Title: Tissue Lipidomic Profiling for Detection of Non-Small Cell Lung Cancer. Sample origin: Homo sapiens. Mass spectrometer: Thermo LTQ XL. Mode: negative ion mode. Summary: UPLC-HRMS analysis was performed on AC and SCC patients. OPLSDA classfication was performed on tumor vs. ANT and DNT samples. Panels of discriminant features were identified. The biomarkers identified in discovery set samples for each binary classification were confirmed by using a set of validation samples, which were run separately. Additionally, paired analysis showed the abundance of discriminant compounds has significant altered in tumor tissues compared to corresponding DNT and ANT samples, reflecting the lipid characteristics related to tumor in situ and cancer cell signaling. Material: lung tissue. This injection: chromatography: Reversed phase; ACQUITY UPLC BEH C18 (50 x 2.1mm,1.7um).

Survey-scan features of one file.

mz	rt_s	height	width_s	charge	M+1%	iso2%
946.397	331	5.8e4	16	-	-	-
171.019	331	5.1e4	21	-	-	-
127.972	331	2.8e4	10	-	-	-
871.443	332	1.8e5	8	1	49	-
902.590	332	1.8e5	16	-	-	-
947.399	332	9.5e4	11	1	76	108
771.443	332	9.4e4	14	-	-	-
847.439	332	7.3e4	9	-	-	-
791.542	332	5.6e4	7	-	-	-
187.025	332	5.4e4	16	-	-	-
243.015	332	3.1e4	10	-	-	-
186.881	332	2.5e4	6	-	-	-
130.049	334	4.1e4	12	-	-	-
232.994	334	3.5e4	11	-	-	-
240.015	334	3.5e4	14	-	-	-
118.991	334	3.2e4	9	-	-	-
238.891	335	6.4e4	24	-	-	-
191.106	335	4.9e4	8	-	-	-
163.013	335	4.8e4	13	-	-	-
184.025	335	4.2e4	11	-	-	-
186.933	335	3.8e4	12	-	-	-
390.869	335	3.6e4	6	-	-	-
836.580	336	3.9e5	16	1	46	14
903.593	336	1.1e5	13	-	-	-
783.479	336	9.9e4	6	-	-	-
224.802	336	6.2e4	19	-	-	-
139.013	336	4.4e4	9	-	-	-
126.969	337	5.9e5	10	-	-	-
132.866	337	2.3e5	23	-	-	-
134.863	337	1.1e5	19	-	-	-
123.007	337	8.5e4	38	-	-	-
158.974	337	8.5e4	17	-	-	-
123.900	337	8.5e4	10	-	-	-
294.178	337	5.8e4	23	-	-	-
208.025	337	5.6e4	12	-	-	-
163.025	337	4.5e4	7	-	-	-
922.611	337	4.4e4	15	-	-	-
762.571	337	4.3e4	10	-	-	-
192.004	337	3.3e4	7	-	-	-
230.031	338	5.2e4	19	-	-	-
